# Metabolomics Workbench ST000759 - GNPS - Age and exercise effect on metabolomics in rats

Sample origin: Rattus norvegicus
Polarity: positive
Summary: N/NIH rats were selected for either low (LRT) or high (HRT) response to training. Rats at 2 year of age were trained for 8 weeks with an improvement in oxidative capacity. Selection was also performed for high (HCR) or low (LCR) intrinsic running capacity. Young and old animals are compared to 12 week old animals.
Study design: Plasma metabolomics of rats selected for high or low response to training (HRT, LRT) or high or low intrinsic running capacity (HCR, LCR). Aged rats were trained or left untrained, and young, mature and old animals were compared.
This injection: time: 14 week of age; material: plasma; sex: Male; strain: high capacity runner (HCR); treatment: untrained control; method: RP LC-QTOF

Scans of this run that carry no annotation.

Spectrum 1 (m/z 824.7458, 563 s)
{"masses": [806.735, 824.741, 520.508, 264.268, 502.499, 184.074, 537.486, 551.487, 280.268], "heights": [100, 68, 29, 24, 22, 4, 3, 2, 2]}

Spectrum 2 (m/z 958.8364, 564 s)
{"masses": [958.836, 647.502, 88.113, 941.719, 623.500, 613.484, 605.546, 821.473, 639.505, 851.532, 881.562, 621.478, 645.494, 955.743, 880.743], "heights": [100, 23, 6, 5, 5, 3, 1, 1, 1, 1, 1, 1, 1, 1, 1]}

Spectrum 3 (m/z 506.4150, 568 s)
{"masses": [116.144, 506.422, 88.113, 102.129, 423.230, 419.223, 341.979, 115.086], "heights": [100, 93, 75, 27, 16, 7, 4, 2]}

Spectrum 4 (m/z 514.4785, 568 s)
{"masses": [88.113, 514.482, 413.269, 329.207, 116.142, 497.350, 327.197, 102.129, 497.448, 328.195, 497.387, 135.094, 133.087], "heights": [100, 84, 34, 22, 14, 10, 8, 6, 5, 4, 4, 3, 3]}

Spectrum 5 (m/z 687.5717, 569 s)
{"masses": [687.565, 369.350, 319.228, 301.216, 243.209, 161.131, 287.269, 219.209, 247.243, 215.180, 233.220, 175.148, 203.171, 149.132], "heights": [100, 81, 15, 5, 4, 3, 2, 2, 2, 2, 2, 2, 2, 2]}

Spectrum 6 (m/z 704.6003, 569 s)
{"masses": [369.350, 704.593, 687.567, 319.227, 301.215, 161.132, 184.070, 147.117, 669.559, 243.207, 175.148, 215.180, 233.224], "heights": [100, 59, 12, 7, 5, 4, 4, 3, 3, 3, 3, 2, 2]}

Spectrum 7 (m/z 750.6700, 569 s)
{"masses": [750.666, 88.114, 715.605, 715.640, 733.746, 715.574, 577.511, 479.415], "heights": [100, 61, 8, 8, 7, 6, 5, 4]}

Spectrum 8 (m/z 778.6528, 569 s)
{"masses": [743.619, 778.656, 473.328, 221.048, 725.609, 761.637, 713.575, 461.294, 237.042, 193.016, 760.658, 491.339], "heights": [100, 97, 31, 17, 12, 12, 6, 6, 5, 4, 4, 3]}

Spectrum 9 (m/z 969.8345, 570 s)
{"masses": [969.832, 184.072, 685.561, 934.796, 713.595], "heights": [100, 14, 3, 1, 1]}

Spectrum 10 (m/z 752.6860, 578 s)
{"masses": [752.682, 88.113, 493.422, 453.392, 479.405, 481.424, 509.456, 507.441, 577.518, 563.497, 521.458, 535.476, 734.732, 495.428, 717.556, 750.267, 495.450, 507.417, 467.401, 591.520, 467.426, 735.495], "heights": [100, 12, 5, 5, 5, 5, 4, 4, 3, 3, 3, 3, 2, 2, 1, 1, 1, 1, 1, 1, 1, 1]}

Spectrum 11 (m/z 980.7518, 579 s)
{"masses": [963.725, 980.760, 655.491, 291.231, 898.695], "heights": [100, 51, 11, 7, 2]}

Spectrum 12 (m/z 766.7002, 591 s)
{"masses": [766.692, 493.427, 551.505, 523.470, 467.410, 521.457, 102.129, 495.440, 549.484, 465.390, 748.750, 577.530, 577.512, 507.440, 579.536, 313.271, 509.455, 581.532, 625.510, 730.727, 537.483, 285.251], "heights": [100, 20, 14, 11, 10, 9, 6, 6, 5, 4, 3, 3, 2, 2, 2, 2, 1, 1, 1, 1, 1, 1]}

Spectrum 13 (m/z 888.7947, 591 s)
{"masses": [888.792, 601.520, 88.113, 575.503, 577.521, 871.732, 787.608, 603.541, 787.570, 591.492, 629.542, 885.926, 603.520, 871.663, 589.487], "heights": [100, 18, 11, 7, 6, 5, 1, 1, 1, 1, 1, 1, 1, 1, 1]}

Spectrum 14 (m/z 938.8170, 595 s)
{"masses": [938.808, 88.113, 921.747, 603.532, 577.514, 625.513, 623.504, 575.504, 627.523, 339.278, 100.112, 622.481], "heights": [100, 14, 3, 3, 2, 1, 1, 1, 1, 1, 1, 1]}

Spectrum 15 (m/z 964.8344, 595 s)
{"masses": [964.827, 88.112, 653.548, 651.528, 947.767, 656.502], "heights": [100, 15, 2, 1, 1, 1]}

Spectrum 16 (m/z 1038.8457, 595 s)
{"masses": [1038.845, 985.761, 184.072, 978.705, 88.113, 1003.765, 985.735, 953.731, 953.766, 796.701, 874.683, 985.717, 1003.717, 549.500, 125.004, 925.702, 185.074], "heights": [100, 27, 26, 24, 19, 18, 10, 9, 8, 7, 5, 4, 3, 3, 3, 2, 2]}

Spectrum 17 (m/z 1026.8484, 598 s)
{"masses": [1026.841, 941.708, 684.468, 100.112, 638.478, 637.465, 684.442, 925.726, 941.749, 659.464, 670.501, 637.487, 1023.591, 1010.008, 991.848, 573.483, 184.083, 660.445, 941.666, 899.700, 626.534, 623.516], "heights": [100, 5, 4, 4, 4, 2, 2, 2, 2, 2, 1, 1, 1, 1, 1, 1, 1, 1, 1, 1, 1, 1]}

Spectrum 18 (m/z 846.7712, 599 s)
{"masses": [549.479, 829.715, 573.477, 548.473, 601.509, 575.498, 550.488, 551.493, 572.475, 547.466, 600.504, 574.488, 577.509, 576.506, 546.460, 811.707, 571.468, 599.504, 603.525, 579.524, 578.519, 262.223], "heights": [100, 82, 75, 61, 60, 53, 48, 45, 41, 40, 34, 31, 23, 19, 13, 12, 11, 9, 8, 5, 5, 5]}

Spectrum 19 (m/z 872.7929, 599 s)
{"masses": [575.494, 855.732, 574.491, 601.509, 599.496, 600.506, 577.509, 576.505, 573.486, 598.490, 837.721, 572.474, 597.485, 603.523, 602.522, 869.977, 263.235, 261.221, 571.472, 854.730, 262.225, 264.242], "heights": [100, 87, 86, 56, 52, 44, 43, 38, 37, 32, 11, 10, 9, 4, 4, 4, 4, 3, 3, 3, 3, 2]}

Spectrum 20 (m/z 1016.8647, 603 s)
{"masses": [1016.857, 88.113, 575.501, 114.066, 647.498, 114.091, 999.778, 999.724, 623.486, 623.507], "heights": [100, 12, 3, 2, 1, 1, 1, 1, 1, 1]}

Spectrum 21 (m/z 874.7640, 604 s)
{"masses": [874.773, 577.508, 576.504, 857.743, 601.509, 600.501, 575.498, 574.489, 603.523, 599.501, 602.519, 578.514, 579.522, 839.732, 787.597, 573.482, 871.985, 552.501], "heights": [100, 16, 15, 12, 11, 9, 7, 3, 3, 2, 2, 2, 1, 1, 1, 1, 1, 1]}

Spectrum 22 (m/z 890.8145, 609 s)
{"masses": [890.807, 577.517, 88.113, 873.743, 575.503, 579.530, 586.592, 264.266, 603.535, 663.618, 830.727, 605.534, 789.604, 887.985, 609.497], "heights": [100, 14, 12, 5, 3, 2, 2, 2, 1, 1, 1, 1, 1, 1, 1]}

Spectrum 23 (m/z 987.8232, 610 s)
{"masses": [987.811, 902.729, 927.723, 929.737, 649.513, 132.137, 575.490, 642.551, 640.541, 132.076, 905.745, 970.806, 904.742, 927.672, 641.547, 900.743, 645.488, 637.517, 970.772, 621.495, 621.516, 133.090], "heights": [100, 32, 21, 10, 4, 3, 3, 3, 3, 2, 2, 2, 2, 2, 2, 2, 2, 1, 1, 1, 1, 1]}

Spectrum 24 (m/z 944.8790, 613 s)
{"masses": [88.113, 89.116, 941.845, 878.726], "heights": [100, 20, 3, 2]}

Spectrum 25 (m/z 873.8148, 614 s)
{"masses": [576.504, 600.504, 856.744, 575.501, 599.501, 578.520, 574.490, 577.517, 573.486, 838.735, 602.519, 261.222, 263.237, 601.518, 313.275, 870.984, 262.225, 314.277, 264.240, 337.274, 339.289, 243.211], "heights": [100, 98, 92, 76, 65, 52, 44, 31, 25, 14, 14, 7, 6, 6, 6, 5, 3, 3, 3, 3, 3, 3]}

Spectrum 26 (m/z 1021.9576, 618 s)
{"masses": [1021.947, 88.112, 630.617, 116.145, 934.860, 89.117, 102.127, 904.863, 904.827, 879.749, 618.621, 955.769, 962.814, 916.842], "heights": [100, 11, 7, 2, 1, 1, 1, 1, 1, 1, 1, 1, 1, 1]}

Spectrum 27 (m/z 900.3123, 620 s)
{"masses": [578.521, 577.517, 626.521, 882.760, 600.506, 601.517, 625.516, 576.504, 579.524, 883.759, 603.528, 599.501, 575.500, 900.312, 287.236, 313.274, 627.525, 552.503, 339.290, 269.225, 314.276, 602.521], "heights": [100, 55, 40, 28, 20, 18, 15, 15, 14, 10, 10, 9, 9, 8, 7, 7, 7, 6, 5, 5, 4, 4]}

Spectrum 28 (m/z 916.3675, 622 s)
{"masses": [611.876, 612.883, 613.889, 610.872, 614.893], "heights": [100, 95, 50, 14, 6]}

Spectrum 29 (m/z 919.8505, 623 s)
{"masses": [614.894, 613.890, 919.849, 615.897, 88.113, 612.885], "heights": [100, 50, 42, 10, 9, 3]}

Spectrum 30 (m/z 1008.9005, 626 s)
{"masses": [1008.891, 102.128, 88.114, 100.115, 907.755, 906.767, 991.805, 924.296], "heights": [100, 11, 2, 1, 1, 1, 1, 1]}

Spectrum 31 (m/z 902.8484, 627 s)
{"masses": [601.511, 603.525, 605.539, 604.536, 885.779, 602.520, 600.505, 629.540, 628.536, 578.521, 579.524, 577.513, 599.503, 867.771, 576.505, 627.534, 607.556, 899.924, 606.551, 575.500, 263.237, 264.239], "heights": [100, 76, 68, 64, 63, 61, 31, 25, 18, 17, 15, 10, 9, 8, 8, 5, 5, 4, 4, 4, 3, 2]}

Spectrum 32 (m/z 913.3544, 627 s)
{"masses": [609.866, 608.859, 610.872, 611.877, 612.884, 613.890, 607.858, 591.532, 577.518], "heights": [100, 85, 82, 57, 32, 14, 9, 5, 2]}

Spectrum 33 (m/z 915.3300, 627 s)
{"masses": [915.328, 611.877, 610.870, 612.883, 613.888, 609.864, 614.894], "heights": [100, 47, 44, 30, 11, 5, 2]}

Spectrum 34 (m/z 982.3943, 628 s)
{"masses": [982.388, 88.113, 965.719, 100.114, 600.524, 922.742, 341.016, 626.532, 602.528, 923.292, 676.542, 604.517], "heights": [100, 11, 4, 4, 2, 2, 2, 1, 1, 1, 1, 1]}

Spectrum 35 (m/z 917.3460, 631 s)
{"masses": [917.342, 612.883, 613.889, 611.878, 614.893, 617.537, 619.560, 603.520], "heights": [100, 56, 33, 4, 3, 2, 2, 1]}

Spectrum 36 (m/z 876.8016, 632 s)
{"masses": [577.514, 603.529, 876.795, 859.770, 575.501, 265.252, 579.526, 873.997, 605.541, 339.289, 579.092, 575.681, 239.236, 313.273], "heights": [100, 80, 65, 13, 6, 6, 6, 3, 3, 3, 2, 2, 2, 2]}

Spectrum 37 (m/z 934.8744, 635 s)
{"masses": [934.871, 102.128, 88.113, 74.098, 899.755], "heights": [100, 21, 2, 1, 1]}

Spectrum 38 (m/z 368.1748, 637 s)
{"masses": [333.256, 88.112, 281.104, 351.238, 102.094, 368.175, 102.130], "heights": [100, 90, 52, 44, 40, 30, 12]}

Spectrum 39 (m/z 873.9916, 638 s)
{"masses": [576.512, 575.507, 856.764, 600.505, 599.503, 786.605, 574.491, 574.522, 591.530, 602.512, 578.529, 577.532, 601.527, 838.727, 856.704, 573.534, 369.350, 786.577, 573.473, 578.568, 573.509], "heights": [100, 52, 48, 41, 22, 18, 11, 11, 10, 10, 7, 6, 6, 5, 5, 4, 4, 3, 3, 3, 3]}

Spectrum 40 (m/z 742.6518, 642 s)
{"masses": [397.381, 742.649, 369.349, 243.210, 396.121, 147.117, 707.490], "heights": [100, 53, 11, 2, 2, 2, 2]}

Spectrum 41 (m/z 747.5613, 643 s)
{"masses": [369.350, 319.195, 379.216, 243.210, 161.131, 147.113, 351.229, 175.148, 184.076, 259.245, 219.210, 215.172, 149.130, 229.200, 135.115, 123.115, 247.240], "heights": [100, 91, 40, 8, 8, 7, 7, 4, 4, 4, 4, 3, 3, 3, 3, 3, 3]}

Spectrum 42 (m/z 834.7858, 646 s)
{"masses": [537.521, 834.791, 561.522, 575.499, 817.764, 184.072, 563.536, 774.577, 535.504, 533.489, 577.520, 589.547], "heights": [100, 89, 76, 20, 13, 7, 6, 4, 4, 4, 3, 3]}

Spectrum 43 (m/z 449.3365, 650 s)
{"masses": [449.332, 59.063, 102.129, 88.113, 306.182, 389.252, 89.111, 149.024, 431.338, 84.084, 265.130, 103.137, 350.352], "heights": [100, 50, 9, 9, 5, 4, 4, 3, 3, 2, 2, 2, 1]}

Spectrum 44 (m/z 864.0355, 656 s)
{"masses": [566.559, 564.542, 565.554, 562.524, 563.538, 590.555, 846.797, 561.525, 604.535, 589.554, 603.534, 576.503, 578.522, 592.573, 606.557], "heights": [100, 76, 48, 43, 38, 38, 27, 20, 18, 14, 9, 4, 4, 4, 2]}

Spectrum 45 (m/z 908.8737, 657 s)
{"masses": [607.557, 606.552, 635.587, 634.584, 609.570, 608.567, 580.542, 579.526, 581.542, 578.519, 605.548, 633.579, 552.502, 553.512, 577.519, 891.822, 551.502, 905.971], "heights": [100, 83, 77, 62, 48, 44, 38, 36, 34, 25, 19, 17, 12, 10, 10, 6, 4, 4]}

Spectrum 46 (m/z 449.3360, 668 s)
{"masses": [449.341, 59.063, 102.130, 88.115, 432.296, 366.249, 350.347, 138.967, 60.084], "heights": [100, 37, 11, 4, 4, 4, 3, 2, 1]}

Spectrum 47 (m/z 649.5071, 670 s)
{"masses": [562.401, 649.503, 88.113], "heights": [100, 37, 12]}

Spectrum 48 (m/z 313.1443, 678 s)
{"masses": [149.023, 91.055, 313.144, 205.085, 269.036, 296.195, 105.029, 253.033, 88.113, 221.160, 212.139, 102.131, 236.002, 176.115, 226.154, 239.065, 226.985, 121.031], "heights": [100, 73, 52, 32, 12, 9, 4, 4, 4, 4, 4, 3, 3, 3, 3, 2, 2, 2]}

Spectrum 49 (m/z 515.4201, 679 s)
{"masses": [515.416, 329.212, 88.113, 143.016, 102.129, 455.225, 89.117, 115.020, 347.219, 437.205, 414.266, 413.271, 498.438, 161.028, 55.025, 100.114, 89.007, 73.037, 103.133, 480.310, 457.336, 428.316], "heights": [100, 26, 20, 15, 12, 7, 4, 3, 3, 3, 2, 2, 2, 1, 1, 1, 1, 1, 1, 1, 1, 1]}

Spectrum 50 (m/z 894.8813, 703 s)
{"masses": [621.615, 894.878, 593.585, 877.855, 579.533, 551.502, 607.566, 565.552], "heights": [100, 69, 44, 13, 11, 4, 3, 3]}

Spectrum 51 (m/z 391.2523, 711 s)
{"masses": [149.023, 167.034, 279.160, 71.087, 113.133, 261.149], "heights": [100, 13, 8, 3, 2, 2]}

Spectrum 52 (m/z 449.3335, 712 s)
{"masses": [449.340, 59.063, 102.128, 350.338, 88.111, 366.212, 389.262], "heights": [100, 46, 3, 2, 1, 1, 1]}

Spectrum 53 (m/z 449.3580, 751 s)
{"masses": [59.063, 102.129, 88.113, 350.343], "heights": [100, 5, 2, 2]}

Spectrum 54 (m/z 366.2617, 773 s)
{"masses": [279.093, 88.113, 366.263, 201.046, 223.110, 203.054], "heights": [100, 70, 20, 10, 2, 2]}

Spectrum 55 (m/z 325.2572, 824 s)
{"masses": [88.113, 238.155, 242.186, 264.990, 208.170, 223.105, 283.176, 84.081, 127.087, 180.175, 308.260, 102.129, 196.142, 265.137, 224.106, 224.176, 224.141], "heights": [100, 14, 12, 10, 8, 8, 5, 5, 4, 3, 3, 3, 3, 3, 2, 2, 2]}

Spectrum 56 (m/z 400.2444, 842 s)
{"masses": [88.113, 400.249, 339.971, 102.129, 383.280, 271.149, 340.158, 382.174], "heights": [100, 51, 5, 5, 4, 3, 3, 2]}

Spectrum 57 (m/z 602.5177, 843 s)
{"masses": [602.514, 88.113, 212.117, 417.260, 416.256, 525.221, 567.449, 537.252, 415.254, 133.086, 542.257, 439.380, 585.453, 384.321, 385.313, 555.274, 441.383, 517.319, 177.112, 567.471, 482.218, 567.301], "heights": [100, 56, 8, 7, 6, 5, 5, 5, 4, 3, 3, 3, 3, 3, 3, 3, 2, 2, 2, 2, 2, 2]}

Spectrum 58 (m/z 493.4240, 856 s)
{"masses": [102.128, 103.131, 476.299, 60.083], "heights": [100, 27, 3, 2]}

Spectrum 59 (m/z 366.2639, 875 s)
{"masses": [279.093, 88.113, 366.261, 201.046, 204.055, 203.052], "heights": [100, 62, 21, 10, 2, 2]}

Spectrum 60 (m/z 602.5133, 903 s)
{"masses": [88.113, 417.261, 212.119, 416.257, 525.216, 585.444, 537.251, 133.085, 585.419, 415.260, 384.320, 89.061, 385.322, 177.111, 212.201, 567.426], "heights": [100, 15, 14, 11, 6, 5, 5, 4, 3, 3, 3, 3, 3, 2, 2, 2]}

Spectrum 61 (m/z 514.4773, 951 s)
{"masses": [88.113, 514.480, 413.266, 329.206, 497.386, 328.205, 102.128, 497.458, 133.084, 100.112, 429.241, 327.199, 134.086, 116.142, 89.060], "heights": [100, 99, 80, 19, 13, 10, 5, 5, 4, 4, 4, 3, 3, 2, 2]}

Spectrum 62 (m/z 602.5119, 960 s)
{"masses": [602.515, 88.113, 417.257, 416.256, 212.120, 585.459, 525.219, 415.256, 133.083, 585.423, 384.327, 134.087, 542.886, 542.201, 567.461, 102.128, 555.277, 455.363, 385.325, 584.235, 177.106, 549.289], "heights": [100, 49, 10, 8, 7, 3, 3, 3, 3, 2, 2, 2, 2, 2, 2, 2, 2, 2, 2, 2, 2, 2]}

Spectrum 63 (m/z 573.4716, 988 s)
{"masses": [573.466, 59.063, 538.487, 415.272, 513.220, 453.175, 413.268, 88.112, 556.406, 513.164, 513.257, 453.192, 513.303, 440.378, 556.431, 102.130, 412.341, 356.286], "heights": [100, 15, 3, 3, 2, 2, 2, 2, 2, 2, 2, 2, 2, 1, 1, 1, 1, 1]}
